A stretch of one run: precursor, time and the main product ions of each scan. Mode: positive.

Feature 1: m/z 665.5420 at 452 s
m/e:
313.2776 350.1911 353.2332 354.2330 409.2528 662.4822 662.9446 663.4423 663.4816 663.9468
I(rel):
429 292 710 425 554 387 570 839 999 300

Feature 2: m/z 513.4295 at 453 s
m/e:
105.0708 145.0996 189.1634 190.1648 191.1805 192.1822 203.1767 204.1793 231.2070 510.3802
I(rel):
999 696 820 655 847 496 875 779 517 806

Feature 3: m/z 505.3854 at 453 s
m/e:
115.0473 125.0903 180.1025 191.1472 223.1313 224.1327 249.1153 377.3192 399.0261 427.3247
I(rel):
142 154 145 174 999 278 235 154 148 194

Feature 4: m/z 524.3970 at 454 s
m/e:
123.1185 142.9414 195.0903 321.2412 483.3369 485.3478 507.3712 521.3839 522.3506 522.3953
I(rel):
372 900 379 757 596 391 379 670 379 999

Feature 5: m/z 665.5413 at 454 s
m/e:
259.1688 313.2681 353.2303 353.3069 354.2293 409.2570 410.2554 549.3843 662.4683 663.4683
I(rel):
230 271 999 293 399 712 443 194 293 753

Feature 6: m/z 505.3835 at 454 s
m/e:
121.1057 125.0990 223.1310 249.1406 291.0908 321.2563 457.3212 502.3863 503.3345 503.3710
I(rel):
779 709 779 802 662 662 744 686 790 999

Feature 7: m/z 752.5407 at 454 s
m/e:
182.0933 184.0728 267.1640 664.4166 748.5166 749.4096 749.4809 749.5193 750.4102 750.5030
I(rel):
533 515 509 484 736 423 797 999 736 895

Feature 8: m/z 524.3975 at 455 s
m/e:
109.0963 142.9364 211.0989 270.1708 321.2458 507.4146 510.3842 516.3828 521.3832 522.3816
I(rel):
363 410 341 273 265 350 307 295 999 730

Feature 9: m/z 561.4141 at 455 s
m/e:
249.1090 277.1314 289.1906 305.1361 306.1365 389.2390 503.3310 524.3643 524.8672 559.3885
I(rel):
999 262 250 364 303 323 258 311 741 577

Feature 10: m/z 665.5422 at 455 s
m/e:
353.2262 354.2337 409.2564 410.2599 542.4102 662.3583 662.4539 662.4777 663.3557 663.4745
I(rel):
724 396 814 341 265 999 271 259 609 731

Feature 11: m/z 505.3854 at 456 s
m/e:
179.0683 195.0974 201.1500 223.1353 239.2389 253.1504 341.3313 465.3259 467.8144 503.3706
I(rel):
753 868 786 786 802 753 884 999 835 999

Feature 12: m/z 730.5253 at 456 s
m/e:
267.1461 661.3566 664.4301 665.4939 666.4919 726.4844 727.4940 727.5076 728.4951 728.9960
I(rel):
153 153 155 336 210 144 178 452 974 999

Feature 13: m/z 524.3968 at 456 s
m/e:
95.0588 121.1013 142.9396 265.1509 462.3438 463.3434 490.8261 517.7654 521.3763 522.3880
I(rel):
390 666 999 418 631 482 404 496 914 949

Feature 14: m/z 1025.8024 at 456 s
m/e:
499.3614 508.3729 531.3676 533.3782 561.3734 717.4832 737.4996 1021.7144 1023.5908 1023.7172
I(rel):
476 489 598 537 700 503 489 605 489 999

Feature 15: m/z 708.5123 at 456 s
m/e:
164.1146 585.4566 643.6729 691.4844 704.5004 705.3812 705.4938 705.9910 706.3825 706.4834
I(rel):
37 39 45 40 113 999 303 49 442 104

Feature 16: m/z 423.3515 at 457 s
m/e:
119.0877 153.0503 155.0148 167.8319 173.1284 199.1441 227.1329 336.1926 354.8165 387.6948
I(rel):
656 776 776 999 597 984 626 910 776 656

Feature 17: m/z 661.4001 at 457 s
m/e:
142.9374 195.0562 353.2315 361.2349 387.2425 409.2544 423.3106 541.4065 543.4127 659.4664
I(rel):
237 224 267 237 200 337 248 784 224 999

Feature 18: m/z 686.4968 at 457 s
m/e:
305.1430 385.2408 386.2422 387.2360 409.2639 603.4380 605.4527 617.3300 683.4794 684.4830
I(rel):
336 586 299 328 406 336 251 649 999 797

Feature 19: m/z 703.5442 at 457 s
m/e:
142.9397 239.0858 283.1131 353.1628 401.2223 585.4333 586.4416 699.4795 700.4819 701.4878
I(rel):
200 299 262 191 420 999 290 216 416 372

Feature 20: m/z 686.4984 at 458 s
m/e:
144.0785 385.2369 415.2767 551.2570 559.4149 559.4514 604.4503 650.9538 683.4793 684.4789
I(rel):
337 999 419 363 463 350 580 342 947 865

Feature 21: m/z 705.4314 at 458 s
m/e:
142.9376 239.0870 249.1085 287.1452 327.1357 405.2950 419.2270 585.4382 586.4421 703.4888
I(rel):
303 385 235 306 250 198 203 999 265 852

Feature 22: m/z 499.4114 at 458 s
m/e:
191.1037 193.1193 199.1218 247.2435 279.1542 293.1694 303.1981 339.1271 397.9818 497.3546
I(rel):
734 690 438 387 380 548 477 425 380 999

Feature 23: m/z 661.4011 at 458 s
m/e:
151.0383 239.0816 239.1222 363.2797 387.2408 417.2232 541.4064 542.4103 658.4380 659.4698
I(rel):
79 94 85 79 107 94 291 85 101 999

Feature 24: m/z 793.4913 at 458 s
m/e:
184.0733 488.3317 631.9769 673.4855 673.5684 674.4890 675.4976 790.5209 791.4904 791.5807
I(rel):
534 164 148 801 178 345 201 230 183 999

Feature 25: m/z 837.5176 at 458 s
m/e:
184.0748 381.1826 702.4611 717.5112 718.5184 719.5219 833.5856 834.4831 834.5635 835.5897
I(rel):
250 234 282 999 373 238 286 258 448 793

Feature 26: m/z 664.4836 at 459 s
m/e:
211.0959 226.9531 373.2320 409.2562 660.4664 660.8896 661.3592 661.4666 662.3564 662.4731
I(rel):
137 150 142 166 148 139 999 811 696 611

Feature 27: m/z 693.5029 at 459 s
m/e:
125.0956 211.0928 227.1265 437.2154 505.3537 506.3539 664.4362 664.9412 691.4401 691.5102
I(rel):
281 212 216 263 357 245 467 318 383 999

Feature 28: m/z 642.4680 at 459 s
m/e:
313.2798 317.1720 347.2324 560.4203 577.4666 586.3976 639.4509 640.4295 640.4654 640.9061
I(rel):
323 594 372 315 561 291 999 450 303 274

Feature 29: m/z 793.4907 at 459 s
m/e:
151.1154 184.0728 417.2432 482.4344 483.2647 673.4844 674.4747 789.5220 790.5446 791.5797
I(rel):
248 435 252 337 264 459 390 398 256 999

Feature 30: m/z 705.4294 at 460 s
m/e:
158.9655 266.0941 267.1591 367.2090 401.2229 402.2197 422.2535 585.4360 702.4891 703.4869
I(rel):
412 422 369 344 388 330 403 912 786 999

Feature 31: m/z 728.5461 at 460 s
m/e:
415.2796 537.3687 664.4374 665.4992 725.5082 725.8238 726.4951 726.5555 726.8425 726.9686
I(rel):
442 432 999 467 608 422 648 517 512 447

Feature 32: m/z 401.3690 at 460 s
m/e:
105.0701 119.0845 131.0854 145.1022 157.1036 159.1180 171.1147 175.1132 365.3143 383.3282
I(rel):
569 742 518 596 999 533 684 575 469 475

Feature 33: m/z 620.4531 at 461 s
m/e:
169.0849 210.0832 333.2082 347.2225 366.2570 415.2768 415.3186 617.3238 617.4375 618.4401
I(rel):
321 248 252 241 237 795 259 237 999 412

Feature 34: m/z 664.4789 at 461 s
m/e:
203.1159 313.2748 351.2128 407.2415 660.4340 661.3661 661.4648 662.3643 662.4541 662.4721
I(rel):
319 264 625 247 491 586 999 488 755 687

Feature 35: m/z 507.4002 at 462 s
m/e:
148.9549 156.0763 178.0878 195.0987 196.1029 239.2431 255.1492 313.2721 505.3375 505.3823
I(rel):
350 418 343 999 512 350 394 575 637 568

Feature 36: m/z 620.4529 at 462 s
m/e:
283.2126 347.2262 361.1982 362.2077 477.3482 598.6393 617.4332 618.3265 618.4352 618.5181
I(rel):
217 220 217 284 224 203 999 203 921 203

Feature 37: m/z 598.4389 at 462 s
m/e:
299.1642 301.1737 343.2080 527.3690 561.3703 579.3644 583.4608 595.4357 596.4073 596.4276
I(rel):
500 444 597 437 507 465 500 999 590 520

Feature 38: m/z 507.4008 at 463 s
m/e:
140.9895 171.1142 195.0990 196.0993 251.1299 313.2726 379.2792 486.3405 505.3466 505.3883
I(rel):
251 264 367 546 999 627 260 251 542 743

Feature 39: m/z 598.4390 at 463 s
m/e:
177.1097 275.1286 298.2726 330.2500 439.3738 517.0587 533.3781 595.4280 595.8751 596.4117
I(rel):
522 380 406 374 432 439 496 496 413 999

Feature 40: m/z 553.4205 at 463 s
m/e:
211.0940 212.0938 415.2763 550.3448 550.3770 550.8340 551.3911 551.6300
I(rel):
62 40 44 64 110 50 999 33

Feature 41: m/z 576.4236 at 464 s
m/e:
317.1665 319.1866 319.2208 320.1845 341.3080 507.3597 507.4016 508.3709 573.4071 574.4131
I(rel):
429 190 232 195 226 809 242 255 999 611

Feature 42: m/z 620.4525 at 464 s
m/e:
361.1975 363.2475 415.2789 416.2907 533.3871 616.4402 617.4255 618.4164 618.4441 618.9034
I(rel):
274 224 307 231 317 231 999 779 544 534

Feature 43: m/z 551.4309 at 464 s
m/e:
95.0897 111.1265 211.0945 215.0288 267.1237 297.2466 341.3102 341.3230 529.8613 549.3766
I(rel):
166 151 478 151 157 157 216 265 176 999

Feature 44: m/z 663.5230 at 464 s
m/e:
211.0938 317.2126 351.2130 409.2186 477.3611 576.8930 597.4100 598.3951 661.3422 661.4676
I(rel):
455 278 378 459 401 289 270 339 305 999

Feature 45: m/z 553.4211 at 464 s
m/e:
211.0981 317.1710 550.3815 551.3912
I(rel):
68 34 75 999

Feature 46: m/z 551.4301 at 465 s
m/e:
140.0868 211.0918 259.1655 313.2036 387.2290 485.8166 486.3584 505.3324 545.2979 549.3814
I(rel):
300 447 326 342 305 321 336 352 331 999

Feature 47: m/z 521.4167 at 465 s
m/e:
111.1161 146.9979 159.1244 209.1125 210.1246 223.1110 265.0668 313.2762 519.2886 519.3612
I(rel):
375 382 396 548 472 361 416 708 493 999

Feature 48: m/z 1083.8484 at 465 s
m/e:
226.9517 297.2161 507.3697 521.3700 551.3911 572.3910 573.3951 577.4117 631.4409 1081.7275
I(rel):
766 788 810 788 699 921 999 711 766 677

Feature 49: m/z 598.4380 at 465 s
m/e:
158.9614 221.1194 317.1724 317.2037 360.1253 467.0749 533.3782 536.8746 595.4178 596.4300
I(rel):
257 244 197 185 188 191 999 188 454 266

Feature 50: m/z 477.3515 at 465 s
m/e:
149.1102 153.0567 171.0713 249.1544 366.1942 417.2986 421.3436 475.3234 475.3751 477.3532
I(rel):
153 210 292 202 166 176 148 303 158 999

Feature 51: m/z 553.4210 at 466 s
m/e:
483.3719 551.3895
I(rel):
107 999

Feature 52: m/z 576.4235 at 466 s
m/e:
177.0612 291.1603 317.1703 318.1884 319.1506 319.1831 319.2331 321.1654 573.4119 574.4109
I(rel):
236 388 999 291 531 405 388 346 906 839

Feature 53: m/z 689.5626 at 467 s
m/e:
319.1594 431.2833 433.2116 507.3637 671.4471 686.4332 686.4915 687.4677 687.4861 687.5019
I(rel):
336 999 581 392 370 349 469 706 654 624

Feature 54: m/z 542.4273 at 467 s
m/e:
173.1569 301.1788 317.1716 329.2321 429.2864 475.3473 510.3303 539.4014 540.3995 540.8452
I(rel):
999 490 808 414 591 515 404 676 419 409

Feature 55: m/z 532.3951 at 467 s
m/e:
195.0972 221.1125 251.1277 277.1433 339.2855 463.3299 529.3574 529.4026 530.3538 530.3860
I(rel):
707 999 804 884 645 628 743 963 584 672

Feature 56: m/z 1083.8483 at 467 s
m/e:
158.9639 161.1324 193.1564 549.3681 571.3982 586.4649 609.4006 1079.8157 1081.0793 1081.7549
I(rel):
765 579 541 691 775 551 569 709 541 999

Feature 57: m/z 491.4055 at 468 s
m/e:
105.0897 133.1035 164.1146 185.1300 233.1183 235.1308 236.1325 255.2079 377.3031 489.3555
I(rel):
103 113 107 103 170 999 268 101 107 313

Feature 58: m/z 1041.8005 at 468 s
m/e:
226.9534 333.1683 466.3187 483.3806 517.3914 728.4601 743.3976 785.9722 1039.7115 1039.8491
I(rel):
999 659 727 863 852 749 670 761 829 727

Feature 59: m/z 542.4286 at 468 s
m/e:
173.1525 174.1582 231.1893 317.1718 427.3036 429.2833 510.3470 510.8488 539.4042 540.4042
I(rel):
289 257 228 244 257 228 999 463 555 679

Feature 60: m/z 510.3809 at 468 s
m/e:
98.0601 179.1002 267.2616 388.1177 432.4573 441.3329 443.3190 467.3439 507.3702 508.3745
I(rel):
279 279 289 284 305 820 521 999 989 373

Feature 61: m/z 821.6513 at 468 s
m/e:
146.9826 184.8908 431.3539 433.3292 481.3561 505.3112 551.3246 565.3726 637.4119 819.5738
I(rel):
418 469 357 999 357 403 377 413 316 749

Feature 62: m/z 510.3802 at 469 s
m/e:
175.1439 227.1270 274.1457 442.3249 443.3030 445.3124 467.3495 468.3540 507.3612 508.3765
I(rel):
144 129 125 195 148 125 999 269 368 144

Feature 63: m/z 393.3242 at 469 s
m/e:
77.8932 95.0879 121.0293 149.0245 150.0264 151.0283 158.9715 167.0340 235.1200 366.3295
I(rel):
33 31 101 999 148 32 38 31 34 31

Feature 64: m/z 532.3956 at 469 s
m/e:
195.1011 226.9581 249.1116 261.1470 277.1445 289.3463 495.3023 513.3268 529.3436 530.3986
I(rel):
393 326 409 585 999 295 968 305 378 569

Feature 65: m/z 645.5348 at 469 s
m/e:
97.0506 167.1037 347.2168 407.2827 407.3229 431.2592 575.3729 642.4725 643.4200 643.4712
I(rel):
500 516 729 672 565 679 631 622 598 999

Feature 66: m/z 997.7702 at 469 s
m/e:
223.0992 285.0834 429.2939 467.3431 489.3448 533.3834 551.3765 605.3976 994.6765 995.6908
I(rel):
389 415 461 396 558 636 409 486 422 999

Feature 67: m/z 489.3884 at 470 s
m/e:
129.0736 183.0983 233.1153 234.1196 235.1314 259.1783 429.2911 463.1337 486.3296 487.3593
I(rel):
36 36 999 188 79 42 36 37 41 43

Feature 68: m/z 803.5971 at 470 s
m/e:
189.0144 301.1402 413.2668 414.2656 521.3004 546.3340 645.4703 800.5446 801.5505 801.5718
I(rel):
133 268 999 289 62 67 61 75 151 121

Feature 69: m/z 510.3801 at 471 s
m/e:
161.1299 429.2990 443.3111 444.3304 467.3519 468.3557 499.7480 507.3667 508.3542 508.3800
I(rel):
331 527 527 331 999 680 368 723 692 785

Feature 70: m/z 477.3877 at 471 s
m/e:
131.0988 162.0626 188.1645 242.2284 255.9262 275.1617 371.6692 401.3405 427.1595 475.3465
I(rel):
789 934 854 789 999 902 822 951 854 902

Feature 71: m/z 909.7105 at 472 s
m/e:
233.1166 429.2868 447.3432 477.3521 518.3846 581.4238 615.3983 631.4135 906.5851 907.6320
I(rel):
552 490 999 738 596 571 409 434 471 682

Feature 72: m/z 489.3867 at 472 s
m/e:
95.0858 124.8899 175.0963 205.1234 233.1147 234.1175 487.3754
I(rel):
33 40 30 32 999 113 38

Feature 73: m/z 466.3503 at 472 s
m/e:
132.9840 149.1287 156.1060 169.0499 195.1346 383.4111 392.8815 427.3485 463.3531 464.3363
I(rel):
539 504 416 398 407 619 477 398 999 424

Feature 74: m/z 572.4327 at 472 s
m/e:
202.1227 230.1198 248.1298 317.1738 318.1747 348.1366 400.2441 460.2593 512.3705 569.4166
I(rel):
549 332 524 999 418 422 606 495 635 323

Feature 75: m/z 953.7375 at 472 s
m/e:
233.1152 235.1308 483.3775 489.3598 490.3639 491.3703 949.6296 949.6978 951.6558 951.6957
I(rel):
999 172 321 373 268 483 165 144 167 140

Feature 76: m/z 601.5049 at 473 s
m/e:
317.1734 331.2254 343.1977 345.1737 345.2054 347.1361 587.4129 599.4316 599.5117 599.9376
I(rel):
260 198 223 203 210 186 186 999 179 247

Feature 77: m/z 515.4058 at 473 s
m/e:
114.9597 233.1155 234.1167 235.1289 261.1476 262.1477 313.2715 513.3533 513.3940 513.4289
I(rel):
117 999 260 198 546 358 113 187 148 113

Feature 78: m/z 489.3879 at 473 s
m/e:
105.0693 229.1181 233.1148 234.1146 235.1331 319.1958 377.1949 486.3499 486.3927 487.3586
I(rel):
111 102 999 227 187 104 111 259 159 217

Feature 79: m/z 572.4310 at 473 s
m/e:
175.1113 248.1300 315.1544 317.1704 318.1778 319.1884 348.1338 400.2390 460.2607 513.4189
I(rel):
594 568 464 999 398 816 549 542 647 503

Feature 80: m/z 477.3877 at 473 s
m/e:
98.0601 111.0469 122.9994 206.2243 221.1578 379.2485 424.3613 444.2981 444.8012 475.3282
I(rel):
465 653 445 663 455 495 465 999 525 693

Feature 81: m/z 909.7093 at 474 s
m/e:
226.9560 489.3573 540.4005 571.3906 613.4060 615.4125 629.4302 905.6658 906.6129 907.6221
I(rel):
990 577 525 603 655 827 655 620 999 990

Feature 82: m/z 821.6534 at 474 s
m/e:
261.1413 367.2052 478.3592 563.3543 577.8718 762.4905 817.5853 817.6195 818.5417 819.5556
I(rel):
389 420 352 336 342 420 342 373 394 999

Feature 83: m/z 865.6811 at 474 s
m/e:
95.0917 311.1400 569.3433 583.4302 597.4185 605.3843 709.5156 861.6007 862.5833 863.5892
I(rel):
496 427 902 434 468 475 420 558 524 999

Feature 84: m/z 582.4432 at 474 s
m/e:
267.1526 287.1516 345.1998 443.3153 515.3661 516.3745 552.1781 579.4219 579.7958 580.4041
I(rel):
269 279 414 377 646 274 297 999 316 776

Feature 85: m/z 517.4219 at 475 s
m/e:
53.0240 119.0855 233.1134 234.1140 235.1295 261.1472 262.1474 263.1544 497.3769 515.3654
I(rel):
42 51 461 53 63 999 202 52 42 107

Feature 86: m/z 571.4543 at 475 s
m/e:
178.9459 315.1549 317.1706 319.1855 371.1981 512.3583 513.4108 516.3270 568.4171 569.4024
I(rel):
211 298 999 251 196 243 523 214 211 556

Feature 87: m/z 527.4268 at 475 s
m/e:
107.0764 195.1375 293.1402 326.3949 379.2564 469.3793 471.4602 483.3346 524.8605 525.4142
I(rel):
491 435 475 451 443 999 435 395 379 540

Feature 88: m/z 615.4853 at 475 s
m/e:
333.1671 335.1877 361.2279 582.4014 582.9006 583.4080 583.9028 611.4477 612.4492 613.4398
I(rel):
705 607 415 973 385 528 328 336 999 464

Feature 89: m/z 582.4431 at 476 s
m/e:
261.1433 443.3022 579.4162 580.7416
I(rel):
735 999 921 806

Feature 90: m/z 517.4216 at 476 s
m/e:
95.0868 105.0720 151.1496 233.1124 234.1204 261.1459 262.1494 263.1512 515.3701
I(rel):
36 34 42 135 43 999 242 37 88

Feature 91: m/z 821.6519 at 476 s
m/e:
367.1710 437.2428 483.3747 527.3245 583.4159 702.4935 804.9177 818.5820 819.5631 819.5850
I(rel):
320 296 449 349 397 292 311 526 999 464

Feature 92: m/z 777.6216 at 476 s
m/e:
217.0751 479.2452 483.3481 487.7252 505.3427 738.7477 773.5303 774.5276 774.5718 775.5280
I(rel):
223 220 220 213 227 220 266 305 280 999

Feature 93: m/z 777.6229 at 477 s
m/e:
199.1161 263.0924 408.2584 437.2844 483.3609 519.2869 773.5662 774.5493 775.0160 775.5514
I(rel):
385 365 479 466 466 452 425 641 378 999

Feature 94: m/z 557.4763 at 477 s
m/e:
108.0417 111.0407 135.0814 135.1138 273.2652 305.1758 317.1732 318.1743 554.4142 555.4165
I(rel):
298 255 269 264 293 307 250 668 792 999

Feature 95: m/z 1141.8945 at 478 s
m/e:
78.0899 158.9790 226.9545 309.1754 430.9170 504.3419 614.3543 617.4333 784.1951 1139.7946
I(rel):
595 574 850 648 999 914 584 574 691 808

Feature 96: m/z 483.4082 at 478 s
m/e:
226.9592 231.1001 260.1012 299.1322 302.7647 433.7818 443.3390 476.1264 480.3866 481.8145
I(rel):
720 632 822 822 764 735 676 646 999 690

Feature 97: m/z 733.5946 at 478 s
m/e:
97.0016 213.0104 226.9579 265.1436 577.4036 601.4420 729.5088 730.5117 730.5317 731.5177
I(rel):
333 327 377 327 338 394 366 527 366 999

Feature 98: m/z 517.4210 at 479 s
m/e:
235.1256 261.1469 262.1499 263.1574 515.3748
I(rel):
40 999 162 36 136

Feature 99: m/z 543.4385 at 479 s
m/e:
93.0684 145.0988 157.1040 226.9595 255.1445 261.1455 262.1483 351.2708 541.3393 541.3898
I(rel):
68 120 72 69 70 999 267 69 81 95

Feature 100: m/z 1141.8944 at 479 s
m/e:
226.9496 265.9681 421.1887 453.9659 565.4012 589.3978 633.4401 645.4805 647.4423 1139.7845
I(rel):
999 300 326 295 424 295 409 336 321 352

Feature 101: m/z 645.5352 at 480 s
m/e:
285.2089 311.2333 329.2371 357.2613 373.2596 401.2866 402.2926 443.3076 642.4304 643.4726
I(rel):
259 166 280 345 318 202 221 177 171 999

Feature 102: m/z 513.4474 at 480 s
m/e:
191.1142 226.9505 261.1480 311.1475 319.1823 385.7050 443.3108 476.3137 510.8613 511.3945
I(rel):
146 172 999 154 154 162 151 146 149 177

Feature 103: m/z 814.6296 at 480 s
m/e:
198.9957 300.6754 475.3507 517.3224 533.3885 771.7112 810.5712 811.5922 811.8923 812.5000
I(rel):
308 308 324 430 330 351 436 999 361 308

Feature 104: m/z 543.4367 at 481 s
m/e:
160.1145 191.1140 230.7771 233.0756 243.1398 243.2018 261.1472 263.1508 349.2727 541.3980
I(rel):
163 142 157 186 142 151 999 142 163 272

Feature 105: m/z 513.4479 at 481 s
m/e:
105.0838 158.9592 184.8978 221.0902 235.1297 261.1454 352.8384 443.3181 481.3352 511.4008
I(rel):
375 367 419 426 566 999 463 375 411 617

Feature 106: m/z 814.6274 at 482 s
m/e:
429.2990 457.3327 748.5202 792.9579 803.9545 810.5927 811.5438 811.5663 811.6086 812.5846
I(rel):
552 760 648 626 529 552 753 917 999 500

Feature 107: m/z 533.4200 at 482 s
m/e:
112.0490 163.1153 249.1155 277.1366 297.7619 429.3108 499.5133 530.3344 531.3723 531.4056
I(rel):
374 412 595 488 381 389 412 366 679 999

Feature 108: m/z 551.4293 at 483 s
m/e:
114.0576 201.0543 239.1236 240.1443 313.2808 392.2150 472.2512 547.4041 548.3916 549.4117
I(rel):
319 368 999 344 368 337 325 493 393 500

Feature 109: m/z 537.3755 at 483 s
m/e:
215.1488 337.2006 369.2054 383.2015 449.2878 453.2483 467.2920 467.3376 534.3853 535.3898
I(rel):
481 589 302 462 999 335 363 429 792 909

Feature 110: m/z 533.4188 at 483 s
m/e:
165.0894 223.1305 249.1085 275.1270 383.1929 449.2873 506.3226 516.9874 531.3694 531.3980
I(rel):
327 444 339 604 500 999 358 358 654 919

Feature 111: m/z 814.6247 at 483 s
m/e:
158.9641 186.1300 226.9547 337.1042 534.2693 537.3337 551.3915 811.5912 812.4686 812.5831
I(rel):
482 454 503 489 447 454 447 999 468 552

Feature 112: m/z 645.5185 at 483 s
m/e:
279.1555 317.1779 347.2134 347.2685 361.1991 389.2286 542.8077 621.4172 642.4604 643.4678
I(rel):
244 256 236 252 301 271 240 236 435 999

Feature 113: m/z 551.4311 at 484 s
m/e:
168.0576 182.1149 239.1258 240.1308 241.1133 296.1689 301.1754 532.3691 548.3951 549.4098
I(rel):
242 161 999 380 164 167 201 170 262 501

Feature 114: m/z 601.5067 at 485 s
m/e:
313.2352 319.1832 329.2302 345.2014 346.2050 357.2604 401.2859 445.3044 598.4477 599.4430
I(rel):
406 267 364 871 291 559 368 284 409 999

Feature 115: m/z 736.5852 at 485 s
m/e:
185.0375 203.0538 320.2487 337.1013 359.1828 467.2799 482.3146 485.2942 733.5368 734.5328
I(rel):
404 345 561 433 389 325 999 335 596 453

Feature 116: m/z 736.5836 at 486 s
m/e:
185.0399 233.0713 320.2540 482.3089 483.3188 485.2806 492.3300 601.4526 733.5155 733.5479
I(rel):
913 503 640 892 539 927 496 554 999 654

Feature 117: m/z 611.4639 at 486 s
m/e:
357.1962 411.3568 443.2945 497.3729 607.4550 608.4473 608.7479 609.0889 609.4161 609.7442
I(rel):
201 214 206 271 201 663 658 999 975 240

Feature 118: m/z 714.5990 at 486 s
m/e:
121.1000 233.1240 250.2554 251.2456 262.2523 263.2540 280.2634 504.4739 516.4744 517.4854
I(rel):
142 81 149 82 999 208 121 118 226 113

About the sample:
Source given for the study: LapTop
Acquired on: maXis
Study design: 47 runs from 96-well plate positions, measured on a maXis instrument.
Study: LapTop v2
MassIVE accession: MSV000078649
